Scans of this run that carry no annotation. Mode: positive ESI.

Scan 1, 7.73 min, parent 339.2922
s (25-100%): 337.1077. m (5-25%): 105.0335 109.1024 131.0025 135.1176 167.0144 172.0387 211.1674 237.1206 241.0820 247.2404 285.2894 293.1776 294.2167 321.2081 337.2005.

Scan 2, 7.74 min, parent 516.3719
s (25-100%): 133.0884 227.1292 245.1404 313.2740 504.8726 505.3705 505.8701 513.3602 513.3774 513.8892 514.3616 516.3690. m (5-25%): 228.1363 243.1257 393.2392 455.3261 481.3581 483.3620 484.3756 501.3730 507.3487 507.8555.

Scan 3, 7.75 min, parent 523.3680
s (25-100%): 523.3603. w (0-5%): 95.0501 111.0862 119.0830 123.1151 125.0965 141.0915 143.1054 151.1098 159.1168 211.1414 298.7354 309.2820 310.2818 323.1376 384.3210 384.7172 444.1735 489.3526 503.3919 512.8029 521.3407.

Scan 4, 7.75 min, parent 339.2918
s (25-100%): 339.2872. m (5-25%): 337.1044. w (0-5%): 95.0870 105.0346 110.9856 115.0541 167.1412 181.0512 185.0081 197.0026 200.0307 205.0123 213.0484 219.2106 227.0655 227.1134 239.2316 267.2783 303.3027 321.2084 326.1646 337.1650.

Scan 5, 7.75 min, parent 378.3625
s (25-100%): 151.0979 339.1831 361.3331. m (5-25%): 109.1024 111.0757 116.9513 116.9805 133.0862 140.9857 145.0114 152.9987 157.0158 158.9990 179.0041 189.0046 195.0652 214.0431 235.1030 252.0717 265.0856 357.1926 362.3305.

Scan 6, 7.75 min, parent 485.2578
s (25-100%): 483.3706 485.2518. m (5-25%): 111.0197 133.0888 171.1027 177.1091 195.1230 196.1346 215.1292 221.1399 311.2610 339.2214 346.2191 405.3565 441.3417 442.3318 482.3694. w (0-5%): 115.0755 129.0958 227.1289 441.2219 451.3478.

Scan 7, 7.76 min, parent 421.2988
s (25-100%): 97.0727 113.0625 132.0513 133.0860 135.0796 147.1179 147.9929 159.0090 176.8809 195.1233 203.1781 205.1582 211.0721 283.2480 354.1908 357.1856 365.3155 401.2966 405.3590 418.3330 419.1344 419.3202.

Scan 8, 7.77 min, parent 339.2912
s (25-100%): 337.1052. m (5-25%): 121.1027 123.0842 123.1195 151.0683 152.0694 157.9879 164.1186 165.1569 167.0325 174.9920 177.1084 185.0132 198.0561 199.0222 212.0640 216.0402 219.2077 289.2827 336.2921.

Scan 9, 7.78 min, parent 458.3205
s (25-100%): 361.3311 362.3338. m (5-25%): 133.0868 151.0976 177.1125 199.1236 231.0511 309.2772 313.2765 363.3369. w (0-5%): 135.1190 141.1651 189.1615 309.1980 340.2096 378.3619 423.3582 425.3231 439.3595 441.3660.

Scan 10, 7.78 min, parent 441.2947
s (25-100%): 151.0982 361.3293. m (5-25%): 95.0841 105.0702 107.0706 121.1006 127.0865 133.0874 147.1187 152.1012 155.0851 189.1721 203.1757 261.2232 313.2674 318.2080 362.3384 425.3160 425.3737 439.3157 439.3490 441.2914.

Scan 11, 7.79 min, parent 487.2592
s (25-100%): 485.2516. m (5-25%): 142.9392 195.1261 484.3709. w (0-5%): 97.1002 173.1561 423.3452 469.3338 485.3667.

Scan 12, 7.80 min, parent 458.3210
s (25-100%): 361.3321. m (5-25%): 151.0974 362.3333 363.3352 425.3215. w (0-5%): 191.1781 299.2909 309.2824 378.3569.

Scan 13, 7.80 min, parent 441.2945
s (25-100%): 151.0973 361.3319 362.3364. m (5-25%): 93.0336 105.0702 109.1006 124.0789 127.1516 133.0866 134.0896 139.1467 152.0989 166.0909 177.1124 188.1090 210.1087 265.1660 299.2970 373.3129 423.3626 438.3260 439.3372.

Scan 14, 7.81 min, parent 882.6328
s (25-100%): 485.2521 878.6677. m (5-25%): 110.0974 160.9454 176.1389 256.2399 260.2430 283.2621 284.1826 356.2571 356.3396 378.3557 383.3068 386.4056 427.3431 452.5302 486.2536 487.2515 563.4474 877.6645 879.6718 880.6697.

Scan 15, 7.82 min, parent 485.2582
s (25-100%): 485.2519. m (5-25%): 483.3706. w (0-5%): 142.9393 171.1019 192.1470 195.1236 211.2428 227.1319 240.0876 272.1567 339.2912 361.2683 373.2094 389.3777 406.3904 409.3328 445.3734 451.3498 453.3470 467.3637 482.3679 483.4630.

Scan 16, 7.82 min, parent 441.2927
s (25-100%): 151.0960 361.3320 362.3304. m (5-25%): 118.0743 123.1152 131.0892 133.0871 136.1240 141.1591 147.1171 152.1019 153.0912 165.1301 177.1166 188.1009 217.1946 233.1911 289.2458 299.2979 342.3020 363.3360 439.3296.

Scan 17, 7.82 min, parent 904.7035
s (25-100%): 904.6935. m (5-25%): 117.0939 173.1544 231.1969 383.3128 485.2533 887.6548. w (0-5%): 115.1122 174.1541 185.1324 199.1799 233.1782 289.2325 291.2122 295.2274 347.2652 384.3146 463.2707 464.2892 486.2629 523.3710 888.6718.

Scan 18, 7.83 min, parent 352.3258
s (25-100%): 352.3217. m (5-25%): 131.0891 138.9778 151.0945 317.2538 330.7408 331.3059 332.3047. w (0-5%): 124.1187 183.1763 191.1739 198.1485 212.1713 217.0555 240.1921 265.2509 308.2461 309.2108 313.2971 317.7675 345.2309 350.2336.

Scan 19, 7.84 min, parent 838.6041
s (25-100%): 485.2520 838.5941. m (5-25%): 381.2977 463.2683 479.2328 486.2584 488.2569 830.6213 834.6358 835.6459 836.5820. w (0-5%): 101.0579 111.1177 173.1175 199.1601 253.1526 283.0375 311.2251 363.2444 487.2555 761.2051 832.5936.

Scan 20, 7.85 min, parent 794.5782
s (25-100%): 794.5671. m (5-25%): 485.2516 790.6166 791.6174. w (0-5%): 101.1179 109.0672 133.0999 134.0888 172.1353 232.0690 255.2328 402.3675 407.2596 486.2610 500.8397 540.7405 601.6287 625.6565 713.4240 791.5064 792.5370 792.6336.

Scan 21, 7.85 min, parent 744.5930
s (25-100%): 744.5821. m (5-25%): 727.5568 728.5604. w (0-5%): 115.1108 117.0897 133.0864 134.0925 173.1538 177.1110 214.1525 221.1420 231.1961 233.1760 265.1638 298.7403 313.3111 314.3116 353.2195 357.3349 503.3001 647.4681 729.5590.

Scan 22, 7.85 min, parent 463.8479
s (25-100%): 383.3126 384.3152. m (5-25%): 115.1120 173.1520 214.1546 223.0623 243.1748 272.2011 359.7628 445.3171 452.8501 455.3328 455.8246 461.3479 463.8455. w (0-5%): 133.0219 215.1512 231.1932 233.1715 301.2210 329.2275 385.3185.

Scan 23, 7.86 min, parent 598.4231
s (25-100%): 311.2957 312.2988 598.4146. m (5-25%): 141.1133 589.9006 590.3993 592.3864. w (0-5%): 117.0955 124.0389 141.0928 151.1197 177.1181 221.1360 227.2069 251.0533 283.1762 377.2014 392.7349 451.0678 515.3940 536.8777 596.5240.

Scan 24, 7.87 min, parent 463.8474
s (25-100%): 173.1536 214.1545 383.3131 452.8508 453.3483 455.3305 455.8295. m (5-25%): 115.1127 174.1569 185.1316 231.1953 232.1998 243.1773 269.7251 272.1974 272.7013 301.2191 384.3160 453.8550 456.3368 461.3593 461.8660.

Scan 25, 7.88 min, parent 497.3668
s (25-100%): 381.2757 497.3596. m (5-25%): 107.0871 143.1073 193.1293 261.1450 285.1822 294.1828 355.2658 382.2798 395.2867 421.3172 439.3178 440.3218 464.3253 494.3426 495.3669. w (0-5%): 219.1372 249.1826 397.2275 423.2952 479.3666.

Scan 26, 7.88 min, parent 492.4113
s (25-100%): 107.0868 125.0957 143.1068 455.3687 456.3752. m (5-25%): 95.0857 119.0831 127.1134 133.0999 135.1161 144.1084 150.1358 173.1428 191.1800 197.1353 207.1737 217.1419 243.1499 257.2255 313.2679 381.3180 457.3728.

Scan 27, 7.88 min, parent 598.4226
s (25-100%): 311.2950 312.3011 598.4197. m (5-25%): 133.0836 139.1115 175.0981 177.1121 238.0984 261.1418 291.2202 299.1481 323.1880 353.2575 391.2012 471.3705 515.3824 560.4216 567.8873 590.4106 590.9045 592.3884 596.4634.

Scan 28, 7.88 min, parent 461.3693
s (25-100%): 173.1538 231.1963 243.1758 361.3297 378.3586 383.3121 452.8496 453.3528 455.3267 455.8275. m (5-25%): 115.1116 117.0881 174.1546 177.1622 185.1360 214.1562 272.6957 301.7188 362.3358 379.3545 441.3612 456.3228.

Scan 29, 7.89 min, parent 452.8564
s (25-100%): 117.0905 173.1547 175.1338 214.1548 231.1969 233.1756 269.7182. m (5-25%): 97.0983 115.1127 185.1343 232.1959 241.1993 243.1762 272.2004 289.2356 291.2189 298.7380 301.2154 405.3302 438.3521 444.3342 444.8383.

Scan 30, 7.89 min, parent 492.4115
s (25-100%): 125.0986 143.1067. m (5-25%): 105.0723 117.0568 126.1031 137.1348 144.1121 146.1029 151.1515 159.1132 166.0704 173.1306 179.1490 201.8570 229.1871 240.1798 257.2252 379.2711 439.3531 441.3667 455.3708 478.3834.

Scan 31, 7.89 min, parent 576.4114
s (25-100%): 311.2954 567.8978 576.4050. m (5-25%): 116.0780 155.0703 175.1534 183.1655 241.1267 252.1287 274.1412 312.2976 426.8073 566.3864 568.3949 568.8976 568.9680 569.3831 570.3644 570.4533 570.8725 573.3035 574.3040.

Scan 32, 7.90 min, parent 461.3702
s (25-100%): 115.1130 173.1557 231.1948 269.7173 272.1964 361.3288 383.3139 452.8485 453.3490 453.8541 455.3278 455.8242 459.3827. m (5-25%): 214.1579 233.1764 243.1742 252.1887 289.2342 362.3297 378.3560 407.3325 454.3465.

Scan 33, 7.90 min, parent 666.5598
s (25-100%): 145.1225 289.2344. m (5-25%): 113.0605 133.0907 146.1258 161.1170 175.1349 199.1825 217.1799 290.2370 311.2993 354.7538 362.2985 419.3118 433.3524 649.5282 650.5136 651.5186 656.9450 660.4504 662.4761 663.4883.

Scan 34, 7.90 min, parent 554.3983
s (25-100%): 311.2949 312.2994 554.3914. m (5-25%): 109.1004 233.1697 267.2734 313.2986 461.2416 471.3641 545.8755 546.3863 546.8801 548.3586 548.8562 549.3706 552.4271. w (0-5%): 91.0537 95.0851 133.0870 201.0951 285.1654 373.3128.

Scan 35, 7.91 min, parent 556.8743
s (25-100%): 311.2956 312.2983 545.8766 546.3727 554.3893 554.8879 556.8667. m (5-25%): 141.1212 155.0712 173.0783 217.1200 306.2110 313.3051 315.6834 544.8490 546.8370 546.8820 548.3579 548.4189 548.8424 549.3751 549.9471.

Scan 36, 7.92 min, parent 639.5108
s (25-100%): 133.0861 177.1104 221.1384 265.1653 313.3094 415.2505 559.4135 639.5034. m (5-25%): 97.1029 117.0903 134.0939 141.1116 142.1173 161.1174 269.2859 298.7219 309.1904 357.3374 416.2556 551.4553 560.4144 595.4610.

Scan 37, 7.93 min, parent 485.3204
s (25-100%): 195.1242 405.3577 406.3573. m (5-25%): 133.0853 151.0953 211.2499 229.1467 423.2146 451.3477 482.3699 483.3711. w (0-5%): 119.0802 155.1892 177.1127 187.1004 211.2023 298.2240 318.3065 387.3246 407.3698 483.3149 485.3171.

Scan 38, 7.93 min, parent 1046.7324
s (25-100%): 311.2944 529.2781 1046.7212. m (5-25%): 162.9924 312.2993 313.2934 463.2737 507.2910 530.2778 545.2504 573.3049 574.3008. w (0-5%): 111.0444 133.0862 171.1362 208.0160 461.2838 462.2785 464.2849 502.3332 531.2783 1043.5499.

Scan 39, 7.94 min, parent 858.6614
s (25-100%): 858.6497. m (5-25%): 117.0934 243.1624 326.2297 397.3228 416.2277 427.3438 439.3269 453.2030 529.2792 552.3651 577.3453 701.4577 739.4983 841.6271. w (0-5%): 185.1513 370.2080 423.3773 440.3530 453.3173 535.2256 719.9550.

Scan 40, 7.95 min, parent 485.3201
s (25-100%): 195.1231 405.3580 406.3582. m (5-25%): 133.0869 141.1131 151.0953 177.1132 188.1254 196.1258 211.2370 216.1661 229.0173 299.2917 318.8850 339.2864 340.7001 407.3575 451.3434 482.7812 483.2985 483.3817. w (0-5%): 451.3807.

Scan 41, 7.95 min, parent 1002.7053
s (25-100%): 311.2941 529.2804 1002.6904. m (5-25%): 101.0600 195.1241 312.2965 422.3808 427.3367 502.3433 530.2776 531.2805 986.6672. w (0-5%): 227.2052 283.2618 313.3025 405.3565 423.3854 428.3387 504.3566 507.2885 985.6683 999.6425.

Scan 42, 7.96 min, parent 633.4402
s (25-100%): 633.4352. m (5-25%): 121.1028 329.1448 364.2760. w (0-5%): 123.0843 135.1214 144.0747 149.1393 159.1171 186.1210 233.1729 256.2399 433.2970 481.3190 484.3945 518.9765 529.2792 537.4381 546.5724 614.4340 619.5006 631.4776.

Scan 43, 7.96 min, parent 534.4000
s (25-100%): 311.2944 312.2988 525.8777 526.3829 534.3944. m (5-25%): 102.0698 124.0833 133.0858 135.1167 157.1245 177.1138 241.1452 313.3003 517.3561 526.8780 528.3559 528.8570 531.2837 531.4149 532.3735 532.4160 532.8981.

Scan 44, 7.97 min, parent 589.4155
s (25-100%): 589.4077. m (5-25%): 121.0372 230.1227 245.1568 285.2057 303.1606 510.4359 587.2491 587.4175 587.4496. w (0-5%): 112.9950 167.1199 177.1112 230.0835 269.2551 329.1844 511.4389 529.3953 577.9090 586.3719 587.0111 587.3666.

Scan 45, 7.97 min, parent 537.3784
s (25-100%): 311.2947 312.2972 528.3560 534.3896 534.8981 537.3747. m (5-25%): 95.0812 121.1028 133.0852 207.0192 232.1327 298.0007 461.2781 518.8676 525.8810 526.3753 526.8813 527.8785 528.8602 529.3508 532.3990 535.3960.

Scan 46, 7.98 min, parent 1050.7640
s (25-100%): 311.2937 312.2967. m (5-25%): 95.0909 109.1004 133.0838 158.1254 216.9618 227.2086 251.0597 285.9516 323.2631 413.1264 428.3484 461.2780 463.2754 529.2774 530.2762 721.3477 904.8655 963.6183 1030.6675 1046.6539.

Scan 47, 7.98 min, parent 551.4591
s (25-100%): 133.0859 134.0899 177.1136 225.2583 239.1500 311.2937 313.3095 327.2004 328.2054 357.3343 471.3646 551.4530. m (5-25%): 127.1483 161.1246 269.2821 283.1772 314.3186 411.2173 427.3368 463.3997 507.4282 508.4361.

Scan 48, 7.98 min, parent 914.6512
s (25-100%): 311.2939 312.2995 914.6408. m (5-25%): 171.1372 227.2025 897.6124 898.6077 912.6129. w (0-5%): 111.0472 228.2014 313.2987 349.1832 529.2710 900.6483 911.6354.

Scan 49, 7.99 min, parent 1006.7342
s (25-100%): 311.2956 1006.7223. m (5-25%): 227.1991 312.2958 313.3043 427.3362 507.2993 529.2743. w (0-5%): 422.3925 428.3453 920.6094 989.6831 990.7054 1004.6954.

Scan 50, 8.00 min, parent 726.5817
s (25-100%): 726.5718. m (5-25%): 133.0868 309.2778 709.5449 710.5460. w (0-5%): 111.1136 126.1403 155.1422 177.1132 189.1275 221.1362 281.1777 312.3087 320.7766 337.1049 340.2783 412.7226 460.2690 471.4126 602.6536 663.4509 723.2075.

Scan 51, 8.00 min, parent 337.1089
s (25-100%): 337.1049. m (5-25%): 149.0592 311.1363 331.2655. w (0-5%): 246.1884 335.2724.

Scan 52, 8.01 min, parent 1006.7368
s (25-100%): 311.2945 1006.7260. m (5-25%): 227.1991 312.2922 427.3297 507.2989 525.2958 529.2746 530.2834 573.3049 574.3043 575.3027 875.5697 1003.6833. w (0-5%): 124.1166 233.2215 245.0231 315.2281 428.3407 463.3708 990.6898 1004.7060.

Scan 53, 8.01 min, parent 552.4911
s (25-100%): 471.3661 472.3704 552.4833. m (5-25%): 133.0885 144.1152 177.1106 188.1309 215.1064 221.1343 223.0680 223.0958 226.2098 263.2409 285.1488 290.2272 299.0726 331.2643 473.3737 492.3381 508.4294 537.4768 550.4062.

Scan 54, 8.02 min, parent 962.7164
s (25-100%): 311.2949 962.7060. m (5-25%): 227.1989 312.2973 573.3045 623.3264 945.6730 960.6840. w (0-5%): 115.1143 133.0899 171.1358 173.1563 228.2025 231.1943 313.3023 463.3639 831.5408 946.6857.

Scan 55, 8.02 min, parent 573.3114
s (25-100%): 117.0847 119.0853 142.9392 151.1490 169.9668 177.1138 195.0638 203.1840 264.2343 303.1987 341.3020 405.2918 425.3220 453.3511 454.3605 469.3489 494.4487 495.4426 529.9889 532.8592 552.4849 571.3914.

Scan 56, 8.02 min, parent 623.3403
s (25-100%): 623.3336. m (5-25%): 101.0599 105.0702 135.0450 136.0460 143.1050 161.0965 162.0995 177.1085 192.1662 200.0252 219.1195 228.2085 243.1468 279.1841 294.2988 295.2272 326.2295 362.2485 411.3744 417.2422 572.9205.

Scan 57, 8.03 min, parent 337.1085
s (25-100%): 337.1042. m (5-25%): 163.1472 169.1901 261.2558 274.1412 335.2904. w (0-5%): 279.2695.

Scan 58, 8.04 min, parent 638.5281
s (25-100%): 621.4924 638.5195. m (5-25%): 133.0869 151.0171 167.1122 177.1136 243.1531 269.1899 303.2230 307.2104 345.2139 371.2355 378.2576 383.3488 427.3745 479.3624 559.4193 560.4125 573.2997 621.5876 622.4936 623.5090.

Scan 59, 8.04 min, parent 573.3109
s (25-100%): 573.3038. m (5-25%): 125.1330 142.9386 184.0384 195.0611 256.2589 425.3237 449.3216 453.3606 470.3474 493.4016 494.4338 571.4986. w (0-5%): 133.0870 223.1403 234.1484 297.6782 311.2939 333.2404 382.2935 395.3121 405.2866.

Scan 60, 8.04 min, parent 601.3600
s (25-100%): 135.0447 161.0963. m (5-25%): 111.9829 131.0595 137.0440 146.0730 151.1075 153.1255 154.1310 154.9268 162.0995 163.1032 277.1747 291.2169 295.1672 296.1693 345.2176 520.1319 549.3366 582.5002 583.4280 599.4119.

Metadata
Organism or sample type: Homo sapiens
MS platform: maXis
Study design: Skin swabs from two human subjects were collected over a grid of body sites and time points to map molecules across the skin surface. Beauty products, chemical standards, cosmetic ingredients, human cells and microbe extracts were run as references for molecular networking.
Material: skin swab
Data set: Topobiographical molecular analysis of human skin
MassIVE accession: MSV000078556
